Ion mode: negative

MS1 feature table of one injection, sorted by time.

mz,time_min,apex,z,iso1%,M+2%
101.930,12.42,1.0e1,-,-,-
312.167,12.42,7.1e0,-,-,-
162.838,12.43,2.4e1,-,-,-
112.986,12.43,1.0e1,-,-,-
265.149,12.44,1.1e1,-,-,-
162.982,12.45,1.0e1,-,-,-
313.159,12.46,6.1e0,-,-,-
128.931,12.46,7.1e0,-,-,-
129.870,12.46,5.1e0,-,-,-
199.850,12.48,1.7e1,-,-,-
183.013,12.48,1.2e1,-,-,-
102.945,12.49,1.6e1,-,-,-
161.869,12.49,1.1e1,-,-,-
180.855,12.49,7.1e0,-,-,-
134.895,12.51,3.0e1,-,-,-
312.178,12.51,7.1e0,-,-,-
353.204,12.51,6.1e0,-,-,-
206.965,12.52,1.1e1,-,-,-
164.839,12.52,9.1e0,-,-,-
123.898,12.52,6.1e0,-,-,-
170.834,12.52,2.9e1,-,-,-
162.976,12.53,8.1e0,-,-,-
118.995,12.53,7.1e0,-,-,-
197.812,12.54,2.1e1,-,-,-
114.932,12.55,1.5e1,-,-,-
135.900,12.55,8.1e0,-,-,-
485.279,12.56,3.4e1,-,-,-
127.870,12.56,2.0e1,-,-,-
117.925,12.57,2.5e1,-,-,-
125.874,12.57,2.5e1,-,-,-
168.833,12.58,1.9e1,-,-,-
174.875,12.58,9.1e0,-,-,-
113.929,12.58,8.1e0,-,-,-
137.007,12.59,2.9e1,-,-,-
112.985,12.59,1.1e1,-,-,-
160.838,12.60,1.7e1,-,-,-
207.830,12.60,8.1e0,-,-,-
405.271,12.61,2.4e1,-,-,-
178.976,12.63,6.4e0,-,-,-
160.842,12.63,2.5e1,-,-,-
815.499,12.64,1.1e1,-,-,-
118.992,12.64,6.1e0,-,-,-
127.866,12.65,1.3e1,-,-,-
206.971,12.65,1.2e1,-,-,-
136.889,12.65,1.1e1,-,-,-
205.836,12.65,7.1e0,-,-,-
197.813,12.66,3.0e1,-,-,-
113.928,12.67,1.3e1,-,-,-
200.852,12.67,1.0e1,-,-,-
114.936,12.68,1.7e1,-,-,-
339.202,12.68,7.4e0,-,-,-
170.832,12.68,3.6e1,-,-,-
405.257,12.68,1.7e1,-,-,-
187.976,12.68,6.1e0,-,-,-
190.926,12.68,6.1e0,-,-,-
162.837,12.69,2.4e1,-,-,-
174.827,12.70,1.4e1,-,-,-
134.989,12.71,6.1e0,-,-,-
179.836,12.71,5.1e0,-,-,-
143.871,12.71,4.1e0,-,-,-
127.871,12.72,1.5e1,-,-,-
163.860,12.72,1.1e1,-,-,-
118.989,12.72,6.1e0,-,-,-
117.928,12.73,3.2e1,-,-,-
168.833,12.73,1.8e1,-,-,-
137.006,12.74,2.9e1,-,-,-
162.841,12.74,2.2e1,-,-,-
134.893,12.76,2.4e1,-,-,-
741.456,12.77,1.2e1,-,-,-
118.928,12.77,1.0e1,-,-,-
164.834,12.77,6.1e0,-,-,-
129.865,12.77,5.0e0,-,-,-
125.873,12.79,2.0e1,-,-,-
161.864,12.79,1.5e1,-,-,-
265.141,12.79,9.1e0,-,-,-
145.925,12.79,8.1e0,-,-,-
118.988,12.79,7.1e0,-,-,-
170.830,12.79,3.4e1,-,-,-
127.869,12.79,1.1e1,-,-,-
112.987,12.79,9.3e0,-,-,-
816.500,12.80,9.1e0,-,-,-
155.863,12.80,8.1e0,-,-,-
168.834,12.81,2.1e1,-,-,-
118.903,12.81,8.1e0,-,-,-
135.898,12.82,8.2e0,-,-,-
162.976,12.82,8.1e0,-,-,-
162.843,12.83,2.3e1,-,-,-
101.928,12.83,7.4e0,-,-,-
198.858,12.84,4.1e0,-,-,-
137.010,12.85,2.8e1,-,-,-
299.252,12.85,1.0e1,-,-,-
161.870,12.86,1.1e1,-,-,-
183.015,12.87,1.8e1,-,-,-
118.897,12.87,5.8e0,-,-,-
170.833,12.88,3.5e1,-,-,-
101.931,12.88,1.0e1,-,-,-
381.232,12.88,6.1e0,-,-,-
168.839,12.90,2.0e1,-,-,-
174.832,12.90,1.3e1,-,-,-
202.920,12.90,4.1e0,-,-,-
816.486,12.91,5.9e0,-,-,-
114.935,12.92,1.7e1,-,-,-
123.895,12.92,1.0e1,-,-,-
250.146,12.92,7.1e0,-,-,-
180.862,12.94,6.3e0,-,-,-
165.847,12.94,3.0e0,-,-,-
137.006,12.95,2.9e1,-,-,-
309.175,12.95,2.0e1,-,-,-
146.937,12.96,5.9e0,-,-,-
153.877,12.97,6.1e0,-,-,-
311.173,12.98,3.5e1,-,-,-
216.853,12.98,1.0e1,-,-,-
195.812,12.99,1.9e1,-,-,-
208.830,12.99,5.5e0,-,-,-
180.854,12.99,5.1e0,-,-,-
170.836,13.00,3.5e1,-,-,-
486.288,13.00,2.3e1,-,-,-
707.460,13.00,9.1e0,-,-,-
162.839,13.01,1.6e1,-,-,-
112.984,13.01,1.0e1,-,-,-
325.181,13.01,1.0e1,-,-,-
113.922,13.01,6.1e0,-,-,-
202.852,13.01,3.0e0,-,-,-
180.854,13.02,5.1e0,-,-,-
119.916,13.02,5.1e0,-,-,-
117.925,13.03,2.6e1,-,-,-
168.839,13.03,2.0e1,-,-,-
206.975,13.04,9.1e0,-,-,-
381.227,13.04,6.1e0,-,-,-
172.833,13.05,2.6e1,-,-,-
199.802,13.06,1.1e1,-,-,-
141.867,13.06,1.0e1,-,-,-
102.949,13.06,1.5e1,-,-,-
159.862,13.06,1.0e1,-,-,-
123.899,13.06,9.1e0,-,-,-
155.865,13.06,6.1e0,-,-,-
279.162,13.07,5.1e0,-,-,-
128.926,13.09,6.1e0,-,-,-
216.847,13.10,1.1e1,-,-,-
118.991,13.10,4.1e0,-,-,-
136.896,13.11,1.5e1,-,-,-
138.888,13.11,9.1e0,-,-,-
325.176,13.13,1.4e1,-,-,-
117.925,13.15,2.8e1,-,-,-
486.275,13.16,2.2e1,-,-,-
102.944,13.16,1.0e1,-,-,-
174.862,13.16,8.1e0,-,-,-
180.856,13.16,5.1e0,-,-,-
170.836,13.17,3.0e1,-,-,-
137.009,13.17,2.7e1,-,-,-
168.837,13.17,2.5e1,-,-,-
293.171,13.17,7.1e0,-,-,-
199.852,13.18,1.9e1,-,-,-
134.897,13.18,3.2e1,-,-,-
125.923,13.18,1.7e1,-,-,-
136.891,13.19,1.6e1,-,-,-
161.863,13.19,9.3e0,-,-,-
138.891,13.19,4.1e0,-,-,-
217.844,13.19,3.0e0,-,-,-
172.835,13.20,2.5e1,-,-,-
144.920,13.20,1.2e1,-,-,-
118.929,13.20,1.2e1,-,-,-
339.201,13.20,8.1e0,-,-,-
713.149,13.21,1.1e1,-,-,-
158.941,13.21,4.1e0,-,-,-
206.874,13.21,3.0e0,-,-,-
136.896,13.22,1.4e1,-,-,-
114.931,13.22,1.2e1,-,-,-
518.960,13.22,8.4e0,-,-,-
118.990,13.24,5.1e0,-,-,-
264.163,13.25,1.5e1,-,-,-
174.825,13.27,1.4e1,-,-,-
421.228,13.27,8.1e0,-,-,-
125.865,13.27,7.8e0,-,-,-
164.835,13.27,5.1e0,-,-,-
206.976,13.28,1.1e1,-,-,-
138.882,13.28,5.1e0,-,-,-
144.920,13.29,1.2e1,-,-,-
208.828,13.29,8.5e0,-,-,-
265.150,13.29,7.5e0,-,-,-
125.928,13.30,1.9e1,-,-,-
113.928,13.30,9.1e0,-,-,-
216.850,13.31,1.0e1,-,-,-
343.710,13.31,3.0e0,-,-,-
311.166,13.32,2.3e1,-,-,-
170.831,13.33,3.6e1,-,-,-
206.967,13.33,1.2e1,-,-,-
293.178,13.33,8.5e0,-,-,-
136.893,13.34,1.8e1,-,-,-
815.497,13.34,1.2e1,-,-,-
163.860,13.34,6.1e0,-,-,-
183.018,13.34,1.5e1,-,-,-
199.853,13.34,1.3e1,-,-,-
134.895,13.35,3.0e1,-,-,-
405.262,13.35,2.8e1,-,-,-
197.848,13.35,1.3e1,-,-,-
102.952,13.35,1.2e1,-,-,-
118.902,13.35,9.6e0,-,-,-
309.167,13.37,1.0e1,-,-,-
153.868,13.37,8.4e0,-,-,-
137.011,13.38,2.9e1,-,-,-
197.801,13.38,1.2e1,-,-,-
159.869,13.38,9.1e0,-,-,-
487.282,13.38,8.1e0,-,-,-
187.850,13.38,3.0e0,-,-,-
197.808,13.39,1.8e1,-,-,-
707.462,13.39,1.0e1,-,-,-
174.868,13.39,1.2e1,-,-,-
206.828,13.39,5.1e0,-,-,-
137.007,13.41,2.5e1,-,-,-
486.282,13.41,2.4e1,-,-,-
113.939,13.41,5.1e0,-,-,-
174.863,13.42,1.5e1,-,-,-
101.931,13.42,1.1e1,-,-,-
199.851,13.44,2.0e1,-,-,-
114.931,13.44,1.5e1,-,-,-
153.872,13.44,6.5e0,-,-,-
274.790,13.44,6.1e0,-,-,-
321.196,13.44,5.1e0,-,-,-
172.832,13.45,3.2e1,-,-,-
208.819,13.45,1.2e1,-,-,-
112.988,13.45,1.3e1,-,-,-
183.013,13.45,1.2e1,-,-,-
216.854,13.45,1.2e1,-,-,-
339.206,13.45,5.1e0,-,-,-
160.843,13.46,1.3e1,-,-,-
163.857,13.46,1.0e1,-,-,-
339.193,13.47,8.1e0,-,-,-
199.804,13.47,7.7e0,-,-,-
178.979,13.48,6.1e0,-,-,-
170.833,13.50,3.2e1,-,-,-
144.926,13.50,9.1e0,-,-,-
405.260,13.50,2.4e1,-,-,-
125.924,13.50,2.1e1,-,-,-
114.940,13.51,1.5e1,-,-,-
101.928,13.52,1.5e1,-,-,-
125.867,13.52,6.5e0,-,-,-
174.861,13.53,1.7e1,-,-,-
487.281,13.54,5.1e0,-,-,-
132.864,13.54,4.1e0,-,-,-
118.898,13.55,1.1e1,-,-,-
173.869,13.55,4.8e0,-,-,-
128.926,13.56,7.6e0,-,-,-
325.182,13.56,1.9e1,-,-,-
706.451,13.57,3.0e0,-,-,-
311.171,13.58,2.7e1,-,-,-
118.928,13.58,1.2e1,-,-,-
122.897,13.58,3.0e0,-,-,-
405.268,13.59,2.7e1,-,-,-
272.785,13.59,1.1e1,-,-,-
113.928,13.59,9.1e0,-,-,-
153.866,13.59,4.1e0,-,-,-
293.179,13.60,1.1e1,-,-,-
112.981,13.60,1.1e1,-,-,-
136.893,13.61,2.2e1,-,-,-
102.949,13.61,9.1e0,-,-,-
741.467,13.61,1.7e1,-,-,-
706.451,13.61,3.0e0,-,-,-
162.985,13.62,7.1e0,-,-,-
118.922,13.63,1.2e1,-,-,-
118.984,13.63,5.1e0,-,-,-
593.146,13.63,4.1e0,-,-,-
353.197,13.65,1.0e1,-,-,-
153.874,13.65,8.1e0,-,-,-
127.873,13.65,6.1e0,-,-,-
213.865,13.66,4.1e0,-,-,-
114.936,13.67,2.5e1,-,-,-
741.455,13.67,2.2e1,-,-,-
197.805,13.67,1.3e1,-,-,-
102.931,13.67,9.6e0,-,-,-
325.188,13.68,2.1e1,-,-,-
168.835,13.68,2.0e1,-,-,-
199.801,13.68,7.6e0,-,-,-
128.922,13.69,4.1e0,-,-,-
159.867,13.72,1.2e1,-,-,-
120.902,13.72,6.1e0,-,-,-
637.140,13.72,1.1e1,-,-,-
309.167,13.72,6.1e0,-,-,-
200.855,13.73,1.5e1,-,-,-
197.802,13.74,1.5e1,-,-,-
125.928,13.75,1.8e1,-,-,-
182.858,13.75,7.5e0,-,-,-
207.832,13.75,5.1e0,-,-,-
137.009,13.76,2.2e1,-,-,-
713.173,13.76,1.3e1,-,-,-
321.211,13.76,8.1e0,-,-,-
142.932,13.76,4.1e0,-,-,-
172.833,13.77,3.1e1,-,-,-
183.848,13.77,4.1e0,-,-,-
117.925,13.78,2.8e1,-,-,-
815.484,13.78,2.1e1,-,-,-
114.933,13.78,1.5e1,-,-,-
368.975,13.78,6.1e0,-,-,-
831.496,13.78,5.1e0,-,-,-
182.861,13.78,6.1e0,-,-,-
707.443,13.79,1.0e1,-,-,-
199.854,13.80,2.2e1,-,-,-
112.984,13.80,1.3e1,-,-,-
263.167,13.81,1.1e1,-,-,-
637.169,13.81,1.0e1,-,-,-
162.839,13.81,9.4e0,-,-,-
136.891,13.82,2.4e1,-,-,-
138.873,13.82,5.1e0,-,-,-
199.849,13.83,2.4e1,-,-,-
104.931,13.83,5.1e0,-,-,-
128.934,13.83,8.1e0,-,-,-
381.237,13.83,5.1e0,-,-,-
162.984,13.83,5.1e0,-,-,-
206.821,13.83,4.1e0,-,-,-
118.897,13.84,8.8e0,-,-,-
161.872,13.84,8.1e0,-,-,-
638.164,13.84,4.1e0,-,-,-
201.844,13.85,8.0e0,-,-,-
197.811,13.86,1.4e1,-,-,-
123.899,13.87,5.4e0,-,-,-
210.829,13.88,6.1e0,-,-,-
137.009,13.89,2.7e1,-,-,-
125.926,13.89,1.8e1,-,-,-
308.753,13.89,8.1e0,-,-,-
300.862,13.89,5.1e0,-,-,-
274.780,13.89,6.5e0,-,-,-
164.836,13.89,5.1e0,-,-,-
741.466,13.90,1.8e1,-,-,-
160.840,13.90,9.1e0,-,-,-
174.864,13.91,1.7e1,-,-,-
114.939,13.92,1.3e1,-,-,-
163.864,13.92,8.1e0,-,-,-
170.833,13.93,3.3e1,-,-,-
216.859,13.93,1.3e1,-,-,-
189.849,13.93,9.1e0,-,-,-
112.982,13.94,1.4e1,-,-,-
406.286,13.94,7.0e0,-,-,-
397.218,13.94,3.7e0,-,-,-
815.481,13.95,2.8e1,-,-,-
170.830,13.96,2.8e1,-,-,-
815.498,13.96,1.9e1,-,-,-
325.183,13.97,2.1e1,-,-,-
197.855,13.97,8.9e0,-,-,-
137.007,13.98,2.3e1,-,-,-
112.990,13.98,1.1e1,-,-,-
457.783,13.98,8.1e0,-,-,-
159.873,13.99,9.1e0,-,-,-
173.871,13.99,7.1e0,-,-,-
174.863,14.00,1.6e1,-,-,-
197.806,14.00,1.3e1,-,-,-
707.457,14.00,1.1e1,-,-,-
118.917,14.02,2.2e1,-,-,-
129.933,14.02,5.1e0,-,-,-
326.194,14.04,7.1e0,-,-,-
405.265,14.05,2.8e1,-,-,-
216.854,14.05,1.5e1,-,-,-
174.827,14.05,1.4e1,-,-,-
160.843,14.05,1.1e1,-,-,-
161.862,14.05,6.9e0,-,-,-
457.793,14.05,5.1e0,-,-,-
637.143,14.05,9.8e0,-,-,-
153.864,14.05,4.1e0,-,-,-
742.513,14.06,1.0e1,-,-,-
486.291,14.06,9.1e0,-,-,-
126.931,14.06,4.2e0,-,-,-
125.926,14.08,2.3e1,-,-,-
293.178,14.08,2.1e1,-,-,-
195.857,14.08,6.1e0,-,-,-
137.007,14.09,2.0e1,-,-,-
353.196,14.09,1.4e1,-,-,-
306.744,14.09,6.1e0,-,-,-
741.444,14.10,1.4e1,-,-,-
200.853,14.11,2.1e1,-,-,-
102.936,14.11,1.5e1,-,-,-
707.473,14.11,1.5e1,-,-,-
197.811,14.11,1.2e1,-,-,-
183.856,14.11,9.1e0,-,-,-
309.164,14.11,6.1e0,-,-,-
118.927,14.11,1.4e1,-,-,-
168.838,14.12,2.8e1,-,-,-
102.946,14.12,1.3e1,-,-,-
210.824,14.13,7.1e0,-,-,-
108.905,14.13,6.1e0,-,-,-
682.437,14.13,5.1e0,-,-,-
195.803,14.14,6.6e0,-,-,-
114.933,14.15,1.7e1,-,-,-
201.852,14.15,1.2e1,-,-,-
101.935,14.16,1.6e1,-,-,-
925.231,14.16,1.0e1,-,-,-
831.472,14.16,6.1e0,-,-,-
814.427,14.16,4.1e0,-,-,-
401.812,14.16,6.1e0,-,-,-
174.863,14.17,2.2e1,-,-,-
637.142,14.17,7.8e0,-,-,-
407.274,14.17,5.1e0,-,-,-
142.939,14.18,6.1e0,-,-,-
777.411,14.19,3.0e0,-,-,-
707.455,14.20,1.3e1,-,-,-
197.851,14.20,9.1e0,-,-,-
301.792,14.20,6.1e0,-,-,-
208.827,14.21,1.2e1,-,-,-
158.936,14.21,4.2e0,-,-,-
144.920,14.22,1.9e1,-,-,-
274.781,14.22,1.0e1,-,-,-
743.511,14.22,9.1e0,-,-,-
